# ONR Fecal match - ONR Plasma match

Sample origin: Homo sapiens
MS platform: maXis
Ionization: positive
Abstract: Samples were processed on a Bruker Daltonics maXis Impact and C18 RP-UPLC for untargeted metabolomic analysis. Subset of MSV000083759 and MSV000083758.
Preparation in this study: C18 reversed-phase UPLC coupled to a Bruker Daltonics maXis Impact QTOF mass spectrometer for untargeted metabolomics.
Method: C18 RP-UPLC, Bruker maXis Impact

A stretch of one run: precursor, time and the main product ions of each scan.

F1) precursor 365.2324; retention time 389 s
107.0864	7
109.1022	8
119.0868	8
123.0811	13
133.1011	10
151.1128	18
163.0732	12
245.0735	12
249.1483	100
250.1507	12
275.2001	7
293.2130	8
363.2166	37
365.2306	78

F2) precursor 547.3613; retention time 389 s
125.0965	3
163.1138	2
171.1013	3
213.1144	2
227.1287	6
245.1419	3
286.1849	2
333.1682	2
431.2776	4
433.2605	3
435.2757	2
544.3387	4
545.3478	34
547.3636	100

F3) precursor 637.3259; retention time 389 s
209.0799	4
211.0959	6
227.1300	6
239.1297	4
335.1908	3
419.2388	4
435.2026	3
437.2185	6
449.2180	14
450.2191	4
451.2356	4
634.3702	9
635.3729	24
637.3239	100

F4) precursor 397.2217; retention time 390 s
81.0707	7
97.1043	8
109.1022	9
121.1021	15
125.0967	14
147.1185	9
149.0965	7
151.1115	8
159.1175	9
165.0920	7
209.1165	16
245.0660	8
395.2415	35
397.2221	100

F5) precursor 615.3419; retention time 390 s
125.0970	35
137.0971	25
171.1030	33
189.1130	19
213.1139	20
227.1292	100
239.1297	33
409.2246	46
410.2290	21
427.2338	33
579.3203	21
597.3279	19
612.3495	83
613.3478	60

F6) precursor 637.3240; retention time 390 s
125.0968	5
211.0956	5
227.1288	5
239.1297	4
419.2425	4
423.2017	4
437.2174	7
449.2168	15
450.2239	3
451.2311	4
463.2359	4
634.3678	11
635.3790	30
637.3243	100

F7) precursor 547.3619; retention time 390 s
125.0969	6
157.0868	2
171.1039	7
189.1149	4
213.1140	3
227.1298	8
231.1281	2
245.1427	3
251.1270	2
431.2415	2
447.2758	2
544.3347	4
545.3470	38
547.3626	100

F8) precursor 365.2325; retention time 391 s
95.0852	6
99.0454	5
107.0848	5
123.0790	5
131.0856	7
135.0823	6
143.0851	5
151.1163	8
159.1170	5
161.0962	7
193.1240	13
249.1475	60
363.2155	25
365.2318	100

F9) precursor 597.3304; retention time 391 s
125.0981	2
171.1043	2
181.0865	2
211.0983	2
227.1287	4
245.1403	2
353.1982	2
407.2062	3
409.2225	2
437.2177	2
455.2287	2
594.3379	6
595.3159	28
597.3289	100

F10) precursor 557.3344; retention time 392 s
95.0858	21
97.1023	32
123.0804	23
125.0972	100
153.0914	35
171.1030	66
189.1136	50
213.1160	22
227.1284	94
245.1411	46
275.2028	45
293.2139	21
554.3404	29
555.3135	71

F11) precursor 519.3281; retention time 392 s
133.1002	4
137.0957	3
163.1130	3
191.1054	4
333.2043	8
335.2239	5
361.2019	4
403.2456	4
431.2498	10
449.2619	6
467.2710	3
516.3047	7
517.3147	53
519.3315	100

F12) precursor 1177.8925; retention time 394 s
339.2709	6
357.2816	100
358.2849	26
359.2881	5
375.2921	17
376.2965	6
393.3028	2
767.5864	3
785.6001	12
786.6009	7

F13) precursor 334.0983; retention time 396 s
77.0395	2
105.0344	71
106.0379	5
149.0607	100
150.0642	10
160.9923	23
161.9942	2
179.0030	25
197.0140	22
215.0244	16
249.0452	4
267.0547	3
285.0653	3

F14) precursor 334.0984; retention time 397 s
77.0395	3
105.0345	70
106.0375	5
149.0608	100
150.0640	9
160.9922	20
179.0031	21
197.0144	20
215.0242	12
249.0448	3
267.0550	4
285.0691	2

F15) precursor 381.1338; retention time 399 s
93.0690	3
95.0861	3
105.0353	3
107.0858	2
125.0966	3
135.0826	4
149.0601	4
165.0925	6
209.1187	3
245.0708	2
291.2026	2
379.2134	3
379.2473	11
381.1334	100

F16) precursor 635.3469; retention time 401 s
227.1308	6
249.1117	18
319.1895	4
323.1875	3
337.1063	16
338.1112	3
409.2227	10
447.2377	9
448.2424	3
475.2332	8
632.3525	6
632.4183	3
633.3622	32
635.3453	100

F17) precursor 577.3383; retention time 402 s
125.0976	13
171.1035	16
227.1294	20
245.1402	14
337.1988	8
361.2004	11
363.2158	9
401.2370	12
419.2434	9
435.2409	10
574.3086	9
574.3439	10
575.3240	91
577.3395	100

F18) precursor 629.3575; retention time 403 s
125.0970	34
133.1023	27
151.1126	33
171.1036	31
227.1298	100
245.1393	21
253.1460	48
397.2245	23
415.2374	21
423.2411	50
441.2486	30
611.3452	22
626.3569	40
627.3691	49

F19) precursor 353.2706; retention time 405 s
79.0549	34
93.0702	76
95.0863	85
107.0858	86
109.1016	38
119.0875	36
121.1020	58
131.0865	42
135.1175	69
145.1015	58
149.1326	58
163.1497	36
243.2138	50
261.2238	100

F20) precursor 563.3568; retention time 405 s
125.0963	8
171.1038	10
189.1130	6
227.1296	23
245.1417	9
363.2173	6
421.2566	7
447.2730	12
448.2791	5
505.3183	7
543.3262	6
560.3287	11
561.3424	84
563.3570	100

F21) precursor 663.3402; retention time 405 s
125.0970	2
171.1021	3
211.0958	4
227.1302	4
249.1122	17
250.1159	3
337.1095	2
437.2173	10
438.2212	3
475.2332	19
476.2372	6
660.3837	2
661.3931	6
663.3395	100

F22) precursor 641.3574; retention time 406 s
125.0971	17
163.1126	22
171.1033	31
189.1128	16
209.1193	21
227.1298	100
228.1338	16
397.2247	40
415.2343	23
453.2510	34
454.2548	11
623.3462	17
639.3458	19
641.3660	12

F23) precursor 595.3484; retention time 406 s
125.0972	6
209.1163	8
227.1340	6
275.1281	13
339.2561	5
407.2432	9
409.2248	8
435.2401	7
437.2517	11
441.2102	7
481.2445	11
592.3580	16
593.3337	63
595.3487	100

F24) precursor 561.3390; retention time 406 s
125.0966	23
153.0918	6
171.1025	25
189.1143	17
227.1292	52
245.1412	15
397.2260	7
445.2603	7
447.2715	7
503.3005	6
543.3212	9
558.3188	7
559.3270	52
561.3416	100

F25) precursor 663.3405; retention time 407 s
125.0966	5
171.1027	3
211.0964	4
227.1294	7
249.1118	21
250.1142	3
337.1084	3
437.2165	13
438.2239	4
475.2348	19
476.2378	6
660.3864	4
661.3965	17
663.3396	100

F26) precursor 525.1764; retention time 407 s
107.0848	2
109.1012	3
121.1009	2
125.0951	2
127.1121	2
133.1011	2
149.0991	3
153.0930	2
163.1118	3
227.1311	2
333.0963	2
522.3147	8
523.3264	26
525.1763	100

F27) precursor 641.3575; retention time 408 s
125.0971	27
163.1130	20
171.1038	32
189.1136	19
209.1183	23
227.1294	100
329.1746	13
397.2224	39
415.2401	24
453.2506	31
623.3503	14
638.3671	32
639.3522	74
641.3540	34

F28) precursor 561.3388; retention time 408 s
97.1016	7
125.0970	11
153.0929	6
171.1021	16
189.1132	8
227.1292	24
245.1403	12
401.2334	7
421.2612	8
445.2627	6
447.2713	7
543.3224	5
559.3261	54
561.3421	100

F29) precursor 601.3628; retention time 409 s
97.1015	19
123.1169	15
125.0967	42
171.1028	45
189.1139	23
227.1297	100
228.1333	13
245.1413	12
397.2249	42
413.2562	41
415.2369	24
583.3514	20
599.3574	23
601.3718	26

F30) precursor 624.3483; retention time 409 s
209.1166	2
393.9742	2
435.2383	7
437.2184	4
455.9934	2
475.9982	2
477.9919	4
540.0102	12
558.0220	3
621.3688	2
622.0328	100
624.3482	11

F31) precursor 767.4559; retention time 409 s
125.0981	7
211.0977	4
213.1143	3
227.1280	9
245.1409	5
251.1283	4
353.2372	3
437.2191	7
577.3397	3
579.3537	12
580.3605	4
764.4333	15
765.4405	40
767.4568	100

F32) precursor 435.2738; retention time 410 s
93.0705	4
107.0865	5
109.0998	5
123.0436	6
135.0822	3
145.1028	3
147.1182	3
249.1103	4
249.1482	4
319.1543	4
333.2047	3
432.2470	7
433.2585	31
435.2750	100

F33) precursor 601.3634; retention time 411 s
97.1016	18
125.0971	50
171.1029	65
189.1141	28
213.1137	26
227.1293	100
228.1331	24
397.2241	35
413.2549	41
415.2361	31
583.3528	27
598.3428	20
599.3530	51
601.3699	87

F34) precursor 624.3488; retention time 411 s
393.9747	2
455.9904	2
475.9977	3
477.9920	5
540.0099	11
558.0202	4
621.3643	2
622.0328	100
624.3484	3

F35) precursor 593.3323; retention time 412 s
109.1017	8
125.0969	11
153.0918	7
167.1079	7
209.1159	7
227.1300	10
275.1277	11
407.2071	7
435.2773	7
575.3240	13
590.3409	19
590.3784	14
591.3508	90
593.3336	100

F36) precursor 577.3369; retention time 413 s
125.0966	7
171.1023	8
211.0947	7
227.1313	15
275.1278	11
314.2803	7
361.2047	10
433.2615	7
461.2541	8
463.2682	8
519.2971	7
574.3448	12
575.3238	96
577.3390	100

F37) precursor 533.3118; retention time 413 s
171.1029	7
191.1050	6
213.1136	6
227.1295	7
245.1491	6
317.1747	35
318.1780	7
417.2310	6
419.2401	9
433.2576	6
530.3528	12
531.2977	56
531.3671	100
533.3130	100

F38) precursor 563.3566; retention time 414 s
227.1319	4
245.1390	4
345.2069	6
363.2139	4
403.2530	4
419.2432	7
421.2596	4
445.2605	5
447.2743	6
455.2269	4
505.3180	4
560.3297	12
561.3425	100
563.3578	93

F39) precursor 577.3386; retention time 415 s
125.0960	11
165.0904	9
171.1024	9
227.1310	18
249.1472	11
275.1274	13
361.2017	10
363.2132	11
371.2413	10
419.2427	11
519.2969	9
574.3425	14
575.3271	86
577.3380	100

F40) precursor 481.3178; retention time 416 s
107.0854	4
109.1013	8
119.0853	4
125.0961	10
135.0818	6
137.0595	4
147.1163	4
149.0973	5
165.0906	6
171.1154	5
291.1959	5
478.2888	18
479.3013	60
481.3162	100

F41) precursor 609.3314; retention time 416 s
125.0968	13
151.1135	7
209.1185	8
227.1296	8
365.1967	9
421.2223	9
423.2414	7
449.2550	9
451.2322	7
455.2303	32
493.2420	14
606.3688	24
607.3510	68
609.3314	100

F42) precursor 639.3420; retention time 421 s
125.0972	5
209.1169	6
211.0959	6
225.1098	7
227.1288	8
331.1901	11
437.2171	8
449.2539	8
451.2337	19
452.2393	5
465.2510	5
636.3812	10
637.3614	63
639.3403	100

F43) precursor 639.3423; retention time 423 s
125.0966	5
171.1025	4
211.0958	6
223.1305	4
227.1295	8
239.1283	7
423.2038	8
437.2159	5
449.2547	10
451.2339	14
465.2511	9
636.3729	10
637.3624	65
639.3412	100

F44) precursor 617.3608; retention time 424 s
125.0967	43
171.1035	26
213.1131	30
227.1302	62
383.2101	23
393.9743	21
401.2224	26
429.2515	21
443.2657	25
477.9922	34
540.0090	100
558.0187	29
615.3557	64
617.3694	93

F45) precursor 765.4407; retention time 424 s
125.0974	4
171.1022	6
227.1304	10
245.1408	3
391.2490	4
437.2182	8
438.2237	3
455.2293	4
577.3383	8
579.3547	8
761.4417	3
762.4145	11
763.4303	47
765.4406	100

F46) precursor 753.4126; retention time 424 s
125.0969	4
213.1141	4
227.1304	13
245.1427	4
293.2123	3
335.1862	4
353.1931	6
423.2067	5
565.3030	8
579.3150	5
749.4075	3
750.4358	15
751.4255	50
753.4118	100

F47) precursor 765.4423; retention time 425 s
125.0965	5
211.0948	4
227.1306	11
245.1424	4
349.2005	3
351.2109	6
437.2188	12
455.2285	3
577.3399	10
579.3105	3
579.3554	8
762.4207	13
763.4270	48
765.4412	100

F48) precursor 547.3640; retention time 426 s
107.0861	3
109.1023	3
125.0964	3
133.1006	3
171.1025	4
189.1137	3
227.1307	8
231.1237	3
245.1385	3
335.2217	3
433.2626	5
544.3322	4
545.3473	70
547.3634	100

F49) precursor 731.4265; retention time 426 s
125.0960	21
153.0925	16
171.1034	46
189.1134	19
213.1138	31
227.1301	68
245.1403	21
369.2285	18
383.2074	18
401.2205	24
415.2342	18
728.4482	26
729.4346	68
731.4258	100

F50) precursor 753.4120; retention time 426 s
163.1114	6
171.1026	12
213.1145	6
227.1284	20
245.1376	6
275.2021	7
423.2017	6
449.2503	6
563.3116	6
565.3033	7
749.3978	6
750.4450	30
751.4289	100
753.4163	96

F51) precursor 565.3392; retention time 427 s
109.1025	3
125.0952	3
135.1167	3
193.1249	3
195.1037	3
227.1316	5
249.1471	3
377.2329	4
421.2593	5
447.2779	4
448.2802	4
562.3447	22
563.3574	100
565.3404	93

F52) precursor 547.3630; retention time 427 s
125.0971	5
171.1029	4
227.1300	4
231.1228	3
245.1401	4
317.1761	4
335.1860	3
363.2162	3
403.2513	3
433.2603	5
487.3027	3
544.3377	8
545.3478	67
547.3641	100

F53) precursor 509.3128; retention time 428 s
93.0709	7
95.0865	6
123.0807	6
125.0970	9
137.0984	6
147.1172	6
163.1111	8
195.0024	7
321.2044	8
335.1902	7
506.3208	20
507.3001	60
507.3301	65
509.3159	100

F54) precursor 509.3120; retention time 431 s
109.1034	4
133.1003	4
163.0752	3
163.1120	3
165.0915	3
176.9931	8
195.0041	15
313.2748	9
327.1594	3
347.2207	3
506.3211	9
507.2949	27
507.3294	33
509.3130	100

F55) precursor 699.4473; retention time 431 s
97.1010	2
125.0966	5
153.0930	2
171.1028	3
227.1295	7
245.1420	2
361.1974	2
361.2331	4
365.1400	5
366.1457	3
681.4338	2
696.4267	9
697.4214	16
699.4481	100

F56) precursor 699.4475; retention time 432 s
125.0966	5
147.1192	2
163.1127	2
171.1025	3
213.1126	2
227.1300	8
245.1408	2
361.2059	2
361.2363	3
365.1380	4
511.3391	2
696.4122	6
697.4086	15
699.4489	100

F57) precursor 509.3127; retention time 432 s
109.1032	6
125.0961	10
127.1118	7
149.0993	6
151.1135	5
176.9920	9
179.1074	5
195.0036	13
313.2775	14
415.2243	7
506.3192	12
507.3013	38
507.3323	63
509.3124	100

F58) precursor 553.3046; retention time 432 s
123.0814	8
125.0955	11
133.1022	7
163.1124	7
227.1320	8
245.1396	6
293.2153	6
365.1961	9
379.2108	9
393.2252	11
409.1872	12
550.3478	21
551.3263	65
553.3041	100

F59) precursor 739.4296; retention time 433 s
125.0960	6
171.1040	7
227.1309	30
353.1946	6
393.2649	9
397.2245	10
423.2077	6
551.3209	9
579.3241	9
595.3154	8
625.3195	6
736.4360	25
737.4168	81
739.4249	100

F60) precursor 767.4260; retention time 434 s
125.0986	2
155.1063	2
171.1005	2
211.0931	2
227.1304	6
291.1956	2
353.1969	5
437.2184	6
579.3177	10
580.3242	3
625.3245	2
764.4279	9
765.4390	30
767.4259	100
